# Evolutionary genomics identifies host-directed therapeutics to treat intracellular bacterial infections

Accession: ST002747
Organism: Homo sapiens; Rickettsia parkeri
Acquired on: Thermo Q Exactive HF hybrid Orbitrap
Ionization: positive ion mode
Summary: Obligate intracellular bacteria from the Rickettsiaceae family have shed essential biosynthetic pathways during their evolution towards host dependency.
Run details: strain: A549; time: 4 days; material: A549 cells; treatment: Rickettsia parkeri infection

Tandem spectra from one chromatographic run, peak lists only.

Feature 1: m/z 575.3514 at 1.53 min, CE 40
71.0863,"1" 86.0973,"2" 88.1129,"100" 89.1161,"17" 125.0004,"2" 184.0737,"8"
185.0772,"2"

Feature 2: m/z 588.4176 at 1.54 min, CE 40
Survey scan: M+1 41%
57.0708,"1" 60.0817,"6" 85.1020,"8" 102.1284,"100"

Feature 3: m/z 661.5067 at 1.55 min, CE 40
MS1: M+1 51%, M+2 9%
74.0974,"5" 88.1128,"100" 102.1284,"9" 301.7947,"1"

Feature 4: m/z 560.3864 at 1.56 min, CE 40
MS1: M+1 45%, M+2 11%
57.0707,"4" 74.0973,"100"

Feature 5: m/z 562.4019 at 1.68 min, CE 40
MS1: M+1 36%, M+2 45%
88.1128,"100" 184.0734,"5" 301.8029,"3" 391.9080,"2"

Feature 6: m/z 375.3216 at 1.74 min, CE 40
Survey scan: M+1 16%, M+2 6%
58.0333,"43" 68.3025,"46" 74.5786,"49" 104.6292,"46" 125.3312,"47" 144.7579,"42"
200.0343,"44" 245.6185,"46" 301.7944,"100"

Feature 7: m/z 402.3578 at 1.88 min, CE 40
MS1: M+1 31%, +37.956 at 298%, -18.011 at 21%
57.0709,"24" 283.2628,"100" 301.7791,"24" 301.8163,"22" 402.3575,"62"

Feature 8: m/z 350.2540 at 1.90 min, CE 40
56.0505,"16" 57.0709,"25" 71.0866,"16" 89.0611,"22" 105.0737,"100" 107.0525,"25"
113.0604,"18" 133.1049,"76" 143.0888,"21" 151.0970,"25" 171.1205,"97" 301.7927,"28"
330.6845,"17" 350.2566,"40"

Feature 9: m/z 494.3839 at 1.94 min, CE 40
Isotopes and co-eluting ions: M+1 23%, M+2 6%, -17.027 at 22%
87.9613,"6" 88.1129,"100" 93.0252,"7" 125.0006,"12" 184.0741,"18" 301.7908,"12"
335.0406,"7" 371.4123,"9"

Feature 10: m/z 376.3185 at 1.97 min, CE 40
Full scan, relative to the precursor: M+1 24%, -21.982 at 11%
82.9566,"2" 88.9147,"2" 301.7778,"3" 301.8117,"4" 376.3190,"100"

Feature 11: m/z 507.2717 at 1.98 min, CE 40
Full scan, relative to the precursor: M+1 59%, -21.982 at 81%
57.9310,"1" 86.0972,"2" 104.1076,"2" 125.0007,"2" 184.0743,"2" 301.7982,"3"
303.0791,"1" 507.2732,"100"

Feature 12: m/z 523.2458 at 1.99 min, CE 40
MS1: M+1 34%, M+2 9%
81.9074,"4" 184.0733,"7" 185.0744,"4" 301.7839,"13" 523.2471,"100"

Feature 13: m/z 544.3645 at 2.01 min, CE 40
59.0613,"100" 60.0568,"5" 60.0646,"7" 60.0817,"17" 77.9140,"1" 78.9853,"1"
91.0554,"1" 133.1012,"7" 189.1126,"2" 301.7782,"2"

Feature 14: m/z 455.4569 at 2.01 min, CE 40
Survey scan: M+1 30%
85.1020,"21" 102.1283,"100" 187.7830,"5" 301.7977,"9"

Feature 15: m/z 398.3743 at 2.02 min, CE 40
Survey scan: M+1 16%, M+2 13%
67.4610,"37" 70.7925,"45" 84.9672,"39" 115.8296,"40" 116.9943,"40" 194.7374,"43"
301.7951,"100"

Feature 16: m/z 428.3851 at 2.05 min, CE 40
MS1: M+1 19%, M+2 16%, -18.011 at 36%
59.0613,"100" 275.0666,"5" 301.7758,"5" 301.8098,"6"

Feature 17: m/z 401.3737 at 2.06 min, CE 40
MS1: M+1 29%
69.0707,"46" 81.0708,"60" 83.0861,"46" 95.0867,"60" 118.8697,"34" 142.1601,"36"
237.0924,"31" 301.7886,"100" 319.2975,"39" 336.3286,"86"

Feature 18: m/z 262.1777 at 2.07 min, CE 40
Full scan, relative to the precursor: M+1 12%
67.8890,"4" 215.8938,"4" 262.1777,"100"

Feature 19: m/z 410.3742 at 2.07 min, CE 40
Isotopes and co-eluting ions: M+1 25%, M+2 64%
59.0613,"100" 108.0912,"4" 208.9049,"4" 301.7991,"6"

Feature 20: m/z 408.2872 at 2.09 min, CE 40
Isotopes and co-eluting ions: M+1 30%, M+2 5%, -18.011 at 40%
89.0605,"100" 133.0871,"45" 195.1224,"83" 301.7961,"74"

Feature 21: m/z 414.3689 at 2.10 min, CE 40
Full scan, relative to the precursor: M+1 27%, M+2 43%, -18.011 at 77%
102.1284,"80" 106.0659,"100" 181.9138,"42" 301.8006,"70" 374.7242,"41"

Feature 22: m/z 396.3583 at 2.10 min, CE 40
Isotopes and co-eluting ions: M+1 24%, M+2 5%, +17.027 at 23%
62.2757,"46" 99.7065,"40" 133.7521,"48" 301.7966,"100" 373.0631,"43"

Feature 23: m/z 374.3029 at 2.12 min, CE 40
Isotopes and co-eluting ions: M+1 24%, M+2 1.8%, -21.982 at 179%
374.1935,"1" 374.3034,"100"

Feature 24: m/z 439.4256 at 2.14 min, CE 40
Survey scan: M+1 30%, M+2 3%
88.1128,"100" 89.0607,"2" 102.1287,"1" 301.7872,"3"

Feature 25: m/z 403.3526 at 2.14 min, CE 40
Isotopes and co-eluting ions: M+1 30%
68.7692,"99" 91.2745,"87" 134.3793,"100"

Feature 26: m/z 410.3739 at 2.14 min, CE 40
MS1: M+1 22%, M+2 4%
59.0613,"100" 74.0976,"1" 301.7984,"2"

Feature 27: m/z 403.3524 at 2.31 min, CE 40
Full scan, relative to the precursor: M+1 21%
272.2951,"24" 301.7849,"100" 373.7446,"24" 373.8519,"26"

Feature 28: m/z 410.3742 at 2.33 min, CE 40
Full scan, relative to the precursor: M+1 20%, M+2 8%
59.0613,"100" 68.2887,"6" 74.0974,"9" 78.5928,"6" 98.4240,"5" 191.2713,"6"
246.4776,"6" 301.7889,"15" 369.4781,"5"

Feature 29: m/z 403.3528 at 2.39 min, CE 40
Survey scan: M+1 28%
168.7996,"58" 301.8004,"100" 345.6808,"73" 345.7312,"58" 398.1804,"59" 401.6830,"70"

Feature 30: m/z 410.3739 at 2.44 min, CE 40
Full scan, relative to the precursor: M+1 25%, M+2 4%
59.0613,"100" 60.9529,"3" 62.3405,"3" 64.2951,"3" 114.2536,"3" 118.2142,"3"
301.8136,"3"

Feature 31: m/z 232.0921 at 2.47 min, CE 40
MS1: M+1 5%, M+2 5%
52.0867,"5" 60.5787,"6" 99.9270,"5" 232.0925,"100"

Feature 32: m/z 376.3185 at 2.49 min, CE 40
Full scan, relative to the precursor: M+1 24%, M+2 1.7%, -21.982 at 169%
50.6515,"2" 58.5462,"3" 71.1387,"2" 110.1927,"3" 136.8804,"2" 161.4938,"2"
301.7866,"5" 376.3191,"100"

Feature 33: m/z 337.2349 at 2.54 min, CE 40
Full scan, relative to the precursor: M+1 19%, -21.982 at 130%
193.8582,"17" 279.0912,"19" 301.7857,"21" 337.2331,"100"

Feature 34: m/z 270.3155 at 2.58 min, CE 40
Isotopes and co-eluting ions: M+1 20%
57.0708,"44" 62.0239,"6" 71.0866,"21" 85.1024,"11" 270.3155,"100"

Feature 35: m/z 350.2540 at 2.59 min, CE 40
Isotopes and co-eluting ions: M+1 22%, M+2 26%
75.0265,"10" 81.0716,"11" 105.0738,"59" 114.0637,"12" 115.0948,"12" 133.1048,"59"
135.0842,"23" 143.0892,"15" 151.0983,"11" 171.1206,"100" 218.1569,"17" 270.3235,"11"
301.7826,"19" 350.2555,"37"

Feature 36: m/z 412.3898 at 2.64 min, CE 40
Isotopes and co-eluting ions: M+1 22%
59.0613,"100" 73.9837,"3" 87.0112,"3" 113.0609,"5" 301.7854,"4"

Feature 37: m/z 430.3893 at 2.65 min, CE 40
57.0707,"18" 69.0705,"3" 71.0866,"9" 73.0294,"3" 83.0868,"3" 85.1020,"3"
85.9999,"2" 95.0866,"3" 97.1030,"2" 289.9560,"2" 301.7988,"5" 311.2949,"100"
400.1594,"2" 430.3892,"55"

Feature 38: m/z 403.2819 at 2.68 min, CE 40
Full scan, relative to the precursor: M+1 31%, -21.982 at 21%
130.8300,"7" 301.8017,"21" 403.2831,"100"

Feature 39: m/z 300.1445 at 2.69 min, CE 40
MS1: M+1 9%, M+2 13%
89.0603,"3" 93.0582,"9" 106.0658,"45" 282.1364,"3" 300.1449,"100"

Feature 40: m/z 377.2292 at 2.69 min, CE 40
57.0708,"100" 89.0605,"15" 127.9280,"7" 156.1386,"70" 195.1228,"10" 208.2670,"10"
268.1709,"7" 270.7149,"8" 301.7986,"20" 335.1810,"8" 358.9507,"8" 377.2306,"39"

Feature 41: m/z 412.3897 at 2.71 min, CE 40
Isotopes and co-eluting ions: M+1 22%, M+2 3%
59.0613,"100" 88.1128,"1" 113.0608,"1" 301.7803,"2"

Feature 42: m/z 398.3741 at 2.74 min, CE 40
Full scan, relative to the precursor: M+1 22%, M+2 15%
102.0908,"58" 111.9332,"60" 282.1122,"54" 301.7919,"100"

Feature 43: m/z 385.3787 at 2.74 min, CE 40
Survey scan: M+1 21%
83.0869,"38" 86.0202,"33" 88.0220,"39" 88.1132,"42" 95.0864,"46" 97.1020,"36"
245.0989,"36" 279.2586,"46" 285.7797,"31" 301.7764,"100"

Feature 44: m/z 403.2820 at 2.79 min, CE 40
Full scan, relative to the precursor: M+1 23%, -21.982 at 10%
61.7846,"8" 85.7690,"8" 104.6014,"10" 104.7193,"7" 137.7752,"9" 149.5881,"8"
291.9222,"8" 301.7930,"13" 403.2836,"100"

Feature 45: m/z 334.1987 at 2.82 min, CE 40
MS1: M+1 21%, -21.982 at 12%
52.2365,"7" 52.7610,"6" 54.5048,"6" 57.8298,"6" 61.7848,"7" 72.4653,"7"
90.3869,"6" 107.4539,"7" 133.6418,"6" 334.1993,"100"

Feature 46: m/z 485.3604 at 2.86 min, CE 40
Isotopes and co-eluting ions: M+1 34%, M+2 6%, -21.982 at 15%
69.0202,"5" 102.1284,"8" 301.7898,"10" 485.3603,"100"

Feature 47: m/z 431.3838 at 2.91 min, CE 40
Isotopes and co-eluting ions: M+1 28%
53.9899,"64" 74.7017,"61" 93.7351,"57" 95.8436,"69" 96.3818,"55" 131.3600,"53"
209.5375,"59" 283.8997,"65" 301.7958,"100"

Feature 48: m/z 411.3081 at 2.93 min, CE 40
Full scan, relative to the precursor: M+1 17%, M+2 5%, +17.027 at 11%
80.9482,"11" 226.7711,"8" 259.9388,"9" 411.3079,"100"

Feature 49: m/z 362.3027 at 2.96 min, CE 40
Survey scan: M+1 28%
144.1051,"1" 301.7714,"2" 301.8066,"2" 362.3033,"100"

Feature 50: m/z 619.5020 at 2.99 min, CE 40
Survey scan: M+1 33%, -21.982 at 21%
68.9870,"9" 158.8582,"8" 208.9953,"9" 262.1779,"100" 301.7982,"17"

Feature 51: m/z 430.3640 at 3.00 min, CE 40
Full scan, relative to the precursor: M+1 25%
52.0508,"41" 54.5960,"37" 79.1934,"47" 126.3265,"35" 136.3987,"40" 301.7969,"100"

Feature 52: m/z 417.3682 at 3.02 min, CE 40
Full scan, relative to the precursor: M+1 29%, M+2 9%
73.5723,"36" 88.1123,"36" 99.6691,"39" 210.1247,"34" 301.7891,"100"

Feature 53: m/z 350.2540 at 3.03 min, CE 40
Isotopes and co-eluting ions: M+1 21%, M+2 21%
89.0609,"13" 98.0977,"13" 105.0738,"75" 113.0603,"27" 115.0947,"17" 132.1274,"13"
133.1046,"83" 135.0836,"19" 151.0967,"21" 171.1202,"100" 218.1567,"20" 301.7789,"22"
308.3825,"14" 350.2538,"47"

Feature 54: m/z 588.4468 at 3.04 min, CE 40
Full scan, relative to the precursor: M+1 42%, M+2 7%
88.1129,"100" 301.7971,"8" 514.0656,"4" 576.9647,"4"

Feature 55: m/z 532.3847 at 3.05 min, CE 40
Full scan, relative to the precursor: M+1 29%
56.5722,"62" 63.4409,"65" 67.5194,"59" 71.4922,"70" 87.3286,"64" 159.0658,"89"
301.7844,"100" 305.6444,"61" 431.9359,"60"

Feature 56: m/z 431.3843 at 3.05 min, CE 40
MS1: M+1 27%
52.0329,"50" 62.0679,"42" 67.0553,"63" 81.0707,"40" 91.9851,"43" 95.0865,"80"
107.0867,"37" 301.7874,"100" 405.7583,"46" 407.8802,"40"

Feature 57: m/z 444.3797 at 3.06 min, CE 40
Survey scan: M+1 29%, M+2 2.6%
59.0613,"100" 70.0628,"2" 73.3551,"2" 141.2086,"2" 301.8015,"7"

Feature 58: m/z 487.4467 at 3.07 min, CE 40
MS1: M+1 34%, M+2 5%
57.0709,"3" 60.0817,"2" 85.1020,"20" 102.1284,"100"

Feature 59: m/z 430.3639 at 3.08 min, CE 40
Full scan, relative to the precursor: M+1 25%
58.0339,"83" 102.1281,"100" 265.2122,"69" 311.2950,"79"

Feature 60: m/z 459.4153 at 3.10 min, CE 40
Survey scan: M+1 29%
57.0707,"7" 59.0613,"2" 74.0973,"100"

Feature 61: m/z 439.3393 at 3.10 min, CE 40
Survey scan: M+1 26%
89.0603,"3" 90.0645,"2" 102.1288,"2" 139.9922,"2" 186.7950,"2" 239.1495,"3"
240.1522,"3" 301.7953,"3" 439.3402,"100"

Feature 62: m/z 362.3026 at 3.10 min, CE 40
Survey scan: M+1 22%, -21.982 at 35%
301.7775,"3" 301.8080,"2" 362.3033,"100"

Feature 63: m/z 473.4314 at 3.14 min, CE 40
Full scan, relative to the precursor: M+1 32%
59.0614,"39" 88.1128,"100" 118.1507,"6" 301.7858,"25" 306.0915,"5"

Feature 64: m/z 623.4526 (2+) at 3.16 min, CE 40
89.0606,"100" 113.4853,"24" 133.0867,"54" 172.7198,"22" 177.1135,"31" 220.1128,"24"
301.7805,"31" 329.9378,"27" 359.0179,"24" 395.0018,"24" 462.4584,"29" 486.9140,"27"
605.3967,"38" 1017.6295,"25"

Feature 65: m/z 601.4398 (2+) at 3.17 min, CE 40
89.0606,"100" 115.6187,"19" 133.0863,"50" 136.7842,"19" 138.7032,"21" 177.1128,"30"
319.0549,"20" 620.6676,"20"

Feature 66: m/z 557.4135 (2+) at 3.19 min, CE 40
89.0605,"100" 105.6954,"12" 133.0867,"56" 143.5871,"13" 146.1686,"13" 177.1131,"19"
242.0270,"11" 372.2315,"14" 400.2078,"14"

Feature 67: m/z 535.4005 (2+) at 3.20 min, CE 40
82.3659,"13" 85.1022,"16" 89.0607,"100" 100.7221,"13" 133.0865,"47" 164.2491,"14"
177.1132,"25" 192.9079,"13" 204.3147,"14" 221.1377,"14" 254.2334,"14" 301.8025,"26"
399.3038,"14" 883.5116,"14"

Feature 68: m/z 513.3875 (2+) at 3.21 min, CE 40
71.0866,"16" 73.0296,"17" 85.1020,"14" 87.0452,"13" 87.9053,"12" 89.0605,"100"
98.3014,"11" 133.0865,"48" 142.9395,"24" 144.9345,"19" 221.1391,"13" 240.1671,"11"
301.7898,"18" 327.2007,"18"

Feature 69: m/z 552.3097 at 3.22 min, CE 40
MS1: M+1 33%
67.9989,"7" 110.0388,"8" 142.9392,"100" 164.8625,"7" 202.1739,"7" 301.7857,"26"

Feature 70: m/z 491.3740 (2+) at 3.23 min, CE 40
71.0868,"17" 81.9915,"19" 89.0605,"100" 125.6225,"17" 131.4377,"15" 133.0872,"46"
163.6288,"16" 177.1126,"43" 199.1268,"17" 301.7827,"51" 649.4451,"18" 680.1667,"20"

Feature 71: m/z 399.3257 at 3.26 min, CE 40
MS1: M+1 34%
55.0553,"8" 57.0709,"16" 59.0615,"9" 67.0553,"7" 69.0709,"10" 71.0866,"12"
83.0864,"7" 88.1128,"6" 157.1031,"8" 184.8098,"6" 245.1548,"11" 301.7942,"10"
370.7987,"7" 399.3253,"100"

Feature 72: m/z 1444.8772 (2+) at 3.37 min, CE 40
199.1816,"23" 211.1815,"7" 213.1595,"8" 227.1767,"14" 256.1663,"15" 270.1824,"27"
301.7971,"23" 369.2472,"10" 383.2669,"15" 921.7845,"8" 1201.1156,"7" 1373.7249,"10"
1444.8741,"100" 1543.8647,"8"

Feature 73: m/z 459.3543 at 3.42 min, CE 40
59.0613,"100" 186.1403,"5" 263.2465,"5" 301.8044,"7"

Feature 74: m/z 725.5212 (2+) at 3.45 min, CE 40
117.4154,"23" 121.2603,"24" 133.0863,"100" 177.1123,"63" 235.2907,"30" 265.1607,"25"
301.7775,"35" 301.8084,"47" 428.9357,"26" 478.3118,"27"

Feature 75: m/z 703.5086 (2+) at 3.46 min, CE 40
98.0797,"15" 99.4324,"15" 107.0085,"16" 125.3837,"16" 133.0860,"100" 158.3694,"16"
177.1123,"38" 184.0742,"21" 220.8137,"16" 221.1391,"36" 301.7839,"68" 595.1531,"19"

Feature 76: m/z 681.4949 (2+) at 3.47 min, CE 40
97.1016,"14" 97.9924,"17" 98.0227,"13" 133.0861,"100" 177.1127,"37" 189.0059,"13"
215.7256,"13" 221.1394,"24" 275.6500,"14" 301.7701,"13" 301.8032,"30" 1273.1984,"15"

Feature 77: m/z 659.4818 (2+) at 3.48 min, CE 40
133.0861,"100" 177.1124,"43" 199.1270,"20" 221.1388,"16" 301.7963,"32" 570.9464,"14"

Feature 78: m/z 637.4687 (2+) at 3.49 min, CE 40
88.1131,"8" 89.0605,"100" 90.5810,"7" 117.0919,"9" 133.0863,"68" 177.1126,"31"
213.2745,"7" 221.1394,"20" 252.2706,"8" 301.7829,"20"

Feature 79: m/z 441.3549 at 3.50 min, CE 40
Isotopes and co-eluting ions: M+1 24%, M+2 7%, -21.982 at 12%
53.8351,"2" 54.4305,"2" 71.2441,"2" 82.5906,"2" 88.1124,"3" 223.4364,"2"
301.7831,"4" 347.5380,"2" 441.3557,"100"

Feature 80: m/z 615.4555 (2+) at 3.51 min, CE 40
85.1018,"15" 87.0448,"23" 89.0605,"100" 117.0914,"13" 133.0861,"56" 164.1929,"8"
177.1128,"22" 221.1388,"18" 242.2744,"8" 301.7916,"40" 360.1301,"8" 619.5049,"8"
758.5473,"8" 889.6981,"9"

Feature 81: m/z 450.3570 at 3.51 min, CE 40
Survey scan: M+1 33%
57.0708,"1" 59.0613,"12" 60.0817,"100" 63.0058,"1" 71.0865,"1" 85.1019,"1"
88.1128,"2" 149.0238,"8" 167.0342,"1" 301.7996,"3"

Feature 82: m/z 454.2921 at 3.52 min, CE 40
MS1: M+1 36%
189.0165,"1" 301.1416,"5" 301.7988,"1" 413.2669,"100"

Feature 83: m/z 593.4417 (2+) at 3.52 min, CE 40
83.0864,"8" 85.1022,"17" 87.0452,"15" 89.0605,"100" 133.0862,"50" 177.1130,"27"
199.1261,"8" 221.1385,"22" 301.7963,"13" 329.9692,"8" 335.8912,"8" 409.3759,"8"
414.4923,"8" 578.6717,"8"

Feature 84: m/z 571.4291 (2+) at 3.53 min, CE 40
85.1022,"14" 87.0447,"11" 89.0605,"100" 101.0446,"6" 133.0867,"52" 177.1128,"30"
184.4847,"8" 221.1390,"15" 243.1535,"11" 301.7743,"9" 301.8059,"9" 420.2302,"7"
607.1498,"7"

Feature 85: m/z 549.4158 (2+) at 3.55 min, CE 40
85.1022,"16" 85.2301,"7" 87.0451,"17" 89.0606,"100" 97.1020,"8" 102.3936,"7"
107.4456,"7" 133.0865,"56" 157.6255,"9" 160.8473,"8" 177.1132,"21" 184.3338,"7"
221.1395,"8" 301.8027,"15"

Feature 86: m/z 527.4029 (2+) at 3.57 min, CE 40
73.0295,"21" 80.0554,"11" 85.1021,"14" 87.0453,"10" 89.0605,"100" 90.0645,"9"
133.0861,"51" 177.1125,"21" 187.9107,"9" 188.0180,"8" 221.1387,"17" 230.4251,"9"
327.2007,"9" 384.2345,"11"

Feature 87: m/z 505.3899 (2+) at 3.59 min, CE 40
71.0865,"22" 73.0295,"14" 77.6328,"9" 85.1016,"15" 87.0448,"12" 89.0605,"100"
129.0119,"9" 133.0862,"43" 177.1126,"28" 205.9436,"9" 221.1389,"18" 233.9351,"9"
301.7736,"14" 301.8134,"22"

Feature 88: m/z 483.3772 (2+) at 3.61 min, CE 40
71.0864,"18" 71.7632,"9" 73.0294,"16" 82.2613,"10" 85.1017,"13" 89.0604,"100"
92.5708,"10" 133.0863,"44" 139.0230,"9" 177.1126,"19" 212.7334,"10" 283.1776,"20"
284.1770,"13" 301.7795,"15"

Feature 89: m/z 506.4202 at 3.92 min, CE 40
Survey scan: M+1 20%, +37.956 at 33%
63.0534,"5" 88.1128,"100" 109.1212,"6" 301.7879,"8"

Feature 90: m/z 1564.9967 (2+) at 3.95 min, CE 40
227.1760,"17" 266.1501,"7" 270.1830,"9" 301.7773,"11" 301.8188,"7" 308.1980,"20"
324.2288,"9" 326.2451,"8" 383.2663,"8" 393.2861,"7" 421.2836,"25" 534.3660,"9"
605.4042,"9" 1564.9891,"100"

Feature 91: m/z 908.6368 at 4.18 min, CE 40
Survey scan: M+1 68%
88.1128,"100" 301.7821,"2" 339.2896,"2" 385.2722,"1"
